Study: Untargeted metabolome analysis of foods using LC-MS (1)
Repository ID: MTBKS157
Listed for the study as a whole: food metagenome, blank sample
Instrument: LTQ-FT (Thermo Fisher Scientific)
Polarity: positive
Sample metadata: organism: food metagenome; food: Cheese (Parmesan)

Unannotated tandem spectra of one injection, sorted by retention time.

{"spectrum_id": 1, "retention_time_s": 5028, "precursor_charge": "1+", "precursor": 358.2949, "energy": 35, "peakList": [[340.278, 100.00], [309.127, 1.06]]}

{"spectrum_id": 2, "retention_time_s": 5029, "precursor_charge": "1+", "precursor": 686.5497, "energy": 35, "peakList": [[355.344, 100.00], [383.421, 79.83], [527.717, 35.79], [637.435, 35.47], [669.519, 33.64], [554.995, 32.69], [397.866, 31.57], [478.559, 31.47], [537.672, 30.08], [566.458, 29.54], [553.030, 28.91], [538.796, 22.77], [426.216, 22.55], [650.291, 19.43], [668.833, 18.46], [642.708, 16.08], [549.633, 14.75], [515.480, 13.73], [567.367, 12.92], [418.805, 7.78], [413.752, 7.62], [471.948, 7.56]]}

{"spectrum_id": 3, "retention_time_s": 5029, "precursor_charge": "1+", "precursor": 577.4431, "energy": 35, "peakList": [[461.413, 100.00], [349.176, 72.36], [559.407, 56.79], [439.483, 50.34], [433.266, 29.88], [365.343, 18.85], [377.445, 18.23], [440.512, 16.89], [405.303, 16.24], [383.426, 14.49], [534.194, 11.15], [395.361, 8.06], [327.245, 7.06], [429.336, 6.87], [417.137, 6.62], [335.231, 6.20], [333.788, 6.07], [355.700, 5.53], [299.325, 5.14], [226.037, 4.71], [321.060, 4.61], [437.743, 4.16]]}

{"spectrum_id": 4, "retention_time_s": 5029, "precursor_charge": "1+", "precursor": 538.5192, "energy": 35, "peakList": [[521.357, 100.00], [484.509, 26.59], [522.291, 17.94], [451.688, 14.60], [362.186, 13.79], [503.939, 11.12], [475.872, 9.00], [431.238, 8.69], [398.754, 7.87], [371.290, 6.47], [369.400, 6.35], [493.196, 4.81], [340.386, 4.39], [330.200, 4.01], [523.909, 3.06], [497.728, 3.05], [310.232, 1.98], [479.515, 1.46]]}

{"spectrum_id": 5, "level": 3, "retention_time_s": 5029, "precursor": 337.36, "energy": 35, "peakList": [[263.292, 100.00], [137.037, 48.44], [149.252, 38.35], [319.669, 35.50], [146.900, 29.13], [175.142, 28.25], [160.941, 27.81], [118.940, 27.66], [117.196, 25.27], [104.964, 24.44], [301.581, 21.48], [245.302, 20.98], [162.991, 20.40], [179.072, 20.01], [106.944, 19.84], [123.010, 19.03], [205.214, 18.38], [108.842, 16.53], [235.109, 15.92], [165.019, 13.15], [120.935, 11.67], [181.349, 8.91]]}

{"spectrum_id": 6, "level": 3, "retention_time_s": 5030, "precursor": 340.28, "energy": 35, "peakList": [[294.318, 100.00], [131.914, 70.85], [322.259, 31.20], [191.199, 9.74], [312.279, 5.32], [209.228, 3.96], [256.362, 1.97], [242.323, 1.38]]}

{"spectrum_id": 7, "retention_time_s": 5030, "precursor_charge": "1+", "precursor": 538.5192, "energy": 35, "peakList": [[520.494, 100.00], [502.536, 5.26], [494.326, 2.69], [359.373, 2.22], [388.327, 1.48], [521.591, 1.35], [496.856, 1.05], [499.391, 1.03]]}

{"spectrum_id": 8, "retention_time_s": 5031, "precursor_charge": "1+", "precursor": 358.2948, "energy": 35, "peakList": [[340.284, 100.00], [340.970, 1.21]]}

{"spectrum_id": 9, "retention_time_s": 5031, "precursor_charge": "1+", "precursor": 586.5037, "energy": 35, "peakList": [[568.341, 100.00], [569.399, 59.96], [551.379, 45.31], [415.655, 26.90], [441.435, 25.83], [519.446, 22.68], [540.518, 22.20], [419.514, 17.58], [503.444, 17.54], [470.333, 17.48], [392.444, 15.43], [409.491, 14.32], [230.993, 13.39], [567.544, 12.82], [339.993, 12.65], [413.927, 11.07], [533.375, 10.71], [493.516, 10.40], [471.366, 10.39], [442.278, 9.78], [381.200, 9.77], [476.280, 8.85]]}

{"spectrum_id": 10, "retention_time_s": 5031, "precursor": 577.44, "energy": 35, "peakList": [[461.454, 100.00], [558.906, 49.63], [433.658, 40.92], [377.317, 31.23], [559.622, 23.32], [541.095, 21.44], [321.290, 19.78], [389.323, 18.84], [439.537, 16.31], [349.413, 16.21], [326.853, 14.70], [489.525, 10.97], [358.711, 7.93], [449.148, 7.59], [533.367, 7.29], [560.824, 6.11], [405.110, 6.04], [355.428, 5.68], [536.056, 5.43], [272.123, 5.04], [531.239, 4.71], [467.532, 2.75]]}

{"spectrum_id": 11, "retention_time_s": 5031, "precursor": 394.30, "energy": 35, "peakList": [[366.281, 100.00], [189.061, 66.36], [341.199, 44.95], [305.196, 40.72], [377.410, 40.16], [184.082, 38.01], [191.122, 26.15], [224.968, 25.54], [280.177, 22.85], [358.905, 21.61], [301.220, 20.56], [336.339, 19.64], [351.084, 18.30], [245.201, 18.24], [149.180, 17.36], [343.381, 17.30], [121.977, 16.28], [267.320, 7.90]]}

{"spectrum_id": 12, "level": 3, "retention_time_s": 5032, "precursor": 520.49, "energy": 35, "peakList": [[264.339, 100.00], [502.361, 32.59], [490.446, 5.74], [399.967, 4.64], [477.509, 4.31], [485.430, 4.15], [252.240, 3.24], [282.481, 2.85], [265.099, 2.13], [503.098, 1.93], [336.728, 1.64], [461.492, 1.22], [261.141, 1.18], [491.048, 1.07]]}

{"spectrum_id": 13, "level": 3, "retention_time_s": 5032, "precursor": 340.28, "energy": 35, "peakList": [[294.313, 100.00], [132.065, 62.45], [322.197, 41.82], [209.298, 5.32], [191.282, 5.25], [256.192, 3.34], [312.276, 1.88], [135.200, 1.80], [238.326, 1.28]]}

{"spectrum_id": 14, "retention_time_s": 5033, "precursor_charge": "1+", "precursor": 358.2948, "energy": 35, "peakList": [[340.316, 100.00]]}

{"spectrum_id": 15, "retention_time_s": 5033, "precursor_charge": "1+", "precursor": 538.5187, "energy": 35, "peakList": [[520.456, 100.00], [286.319, 3.60], [497.178, 2.96], [521.267, 1.93], [334.158, 1.68], [458.220, 1.63], [423.977, 1.52], [475.156, 1.51], [502.357, 1.46], [373.236, 1.36], [509.242, 1.21], [448.862, 1.20], [446.527, 1.12], [415.746, 1.11]]}

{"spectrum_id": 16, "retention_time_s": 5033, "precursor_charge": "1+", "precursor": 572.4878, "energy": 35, "peakList": [[439.382, 100.00], [327.318, 72.12], [440.449, 63.09], [383.346, 37.94], [411.358, 27.54], [299.234, 23.88], [355.339, 19.97], [328.391, 17.58], [384.355, 13.18], [300.368, 5.03], [356.270, 4.66], [555.378, 1.37], [239.259, 1.27], [369.013, 1.17], [353.339, 1.13]]}

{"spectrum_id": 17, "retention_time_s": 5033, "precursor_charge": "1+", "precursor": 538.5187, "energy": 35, "peakList": [[521.553, 100.00], [498.205, 14.10], [408.196, 4.84], [340.395, 4.41], [479.204, 3.63], [184.133, 2.83], [450.068, 2.45], [338.128, 2.39], [370.396, 2.22], [418.742, 2.07], [409.260, 1.74], [339.128, 1.74], [368.234, 1.71], [523.807, 1.47], [256.745, 1.38], [271.332, 1.35], [477.417, 1.17]]}

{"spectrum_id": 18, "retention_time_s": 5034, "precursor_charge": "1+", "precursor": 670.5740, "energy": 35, "peakList": [[565.599, 100.00], [537.547, 78.66], [652.373, 77.78], [653.264, 71.00], [444.052, 36.16], [662.107, 34.40], [489.006, 31.30], [436.218, 27.59], [597.740, 21.22], [574.072, 18.18], [383.387, 17.52], [635.514, 11.24], [313.050, 6.94], [276.800, 6.92], [474.985, 5.73]]}

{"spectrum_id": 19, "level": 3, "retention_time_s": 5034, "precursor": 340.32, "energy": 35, "peakList": [[294.340, 100.00], [131.948, 54.83], [322.172, 30.76], [191.111, 6.74], [209.148, 2.95], [121.066, 2.19], [276.978, 1.97], [123.289, 1.24], [179.228, 1.17], [311.869, 1.01]]}

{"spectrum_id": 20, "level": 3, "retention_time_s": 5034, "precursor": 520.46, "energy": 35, "peakList": [[264.383, 100.00], [502.466, 56.74], [282.414, 5.25], [146.946, 2.10], [252.046, 1.95]]}

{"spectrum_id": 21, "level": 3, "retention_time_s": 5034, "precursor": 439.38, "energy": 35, "peakList": [[210.835, 100.00], [155.005, 46.97], [182.790, 30.27], [335.770, 15.30], [164.990, 11.04], [193.123, 11.02], [219.974, 10.02], [313.317, 7.24], [136.864, 5.61]]}

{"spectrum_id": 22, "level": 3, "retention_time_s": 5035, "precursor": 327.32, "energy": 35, "peakList": [[154.973, 100.00], [98.826, 62.84], [127.057, 40.50], [200.877, 10.52]]}

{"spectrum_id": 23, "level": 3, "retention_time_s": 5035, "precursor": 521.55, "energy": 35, "peakList": [[503.504, 100.00], [465.683, 80.81], [504.483, 41.31], [264.336, 39.36], [265.228, 35.08], [257.467, 18.75], [334.753, 13.77], [282.402, 12.66], [491.251, 11.40], [401.648, 7.35], [296.995, 5.49]]}

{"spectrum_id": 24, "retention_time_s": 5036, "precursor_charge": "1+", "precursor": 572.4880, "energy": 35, "peakList": [[440.517, 100.00], [327.246, 93.95], [439.438, 84.96], [328.355, 58.25], [384.427, 54.69], [411.477, 47.27], [299.216, 24.12], [356.364, 14.40], [300.284, 10.82], [555.741, 4.97], [353.370, 4.70], [538.272, 4.35], [268.072, 2.60], [464.265, 2.45], [556.493, 1.99], [512.050, 1.84], [540.422, 1.77], [542.723, 1.70], [467.664, 1.62], [331.298, 1.60], [215.021, 1.47], [435.288, 1.46]]}

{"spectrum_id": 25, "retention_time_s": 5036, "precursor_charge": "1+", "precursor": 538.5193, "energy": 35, "peakList": [[520.425, 100.00], [497.228, 4.39], [502.453, 2.63], [397.400, 1.74], [462.468, 1.74], [521.224, 1.58], [474.841, 1.12], [249.211, 1.08]]}

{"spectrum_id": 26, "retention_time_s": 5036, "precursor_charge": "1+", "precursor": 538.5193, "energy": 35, "peakList": [[521.639, 100.00], [520.965, 39.14], [449.291, 8.28], [359.129, 6.64], [522.666, 6.35], [481.364, 5.72], [498.068, 5.16], [446.467, 4.16], [345.996, 3.80], [480.741, 3.71], [495.118, 3.57], [425.009, 3.38], [297.114, 3.34], [479.983, 2.89], [381.042, 2.83], [360.394, 2.70], [530.420, 2.42], [283.068, 2.33], [493.737, 2.31], [476.697, 2.15], [310.247, 2.10], [511.965, 2.09]]}

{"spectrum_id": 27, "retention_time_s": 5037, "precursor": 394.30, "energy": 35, "peakList": [[376.179, 100.00], [377.235, 62.70], [328.039, 54.15], [352.890, 39.84], [323.318, 34.57], [307.271, 27.42], [289.284, 23.06], [273.292, 20.91], [364.965, 19.02], [358.975, 12.88], [181.100, 11.63], [295.355, 11.61], [348.389, 7.65], [194.008, 6.77], [168.917, 6.36], [321.346, 4.57], [136.848, 4.12], [115.086, 3.68]]}

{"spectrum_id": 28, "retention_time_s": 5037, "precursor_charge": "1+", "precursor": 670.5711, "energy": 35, "peakList": [[565.522, 100.00], [425.233, 57.52], [537.465, 44.70], [653.414, 38.87], [355.336, 35.30], [652.771, 30.44], [652.156, 25.73], [383.279, 16.65], [370.815, 8.15], [348.704, 7.17], [520.927, 6.74], [638.232, 6.52], [453.728, 6.38], [549.322, 4.15], [211.083, 3.96], [330.356, 2.84], [411.321, 2.44]]}

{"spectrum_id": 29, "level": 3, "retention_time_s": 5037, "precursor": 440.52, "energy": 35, "peakList": [[211.296, 100.00], [184.122, 96.68], [194.107, 63.57], [315.083, 57.76], [212.211, 49.34], [138.227, 48.10], [155.151, 35.86]]}

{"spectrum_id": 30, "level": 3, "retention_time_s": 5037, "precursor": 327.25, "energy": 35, "peakList": [[155.104, 100.00], [98.898, 14.61], [95.053, 3.71]]}
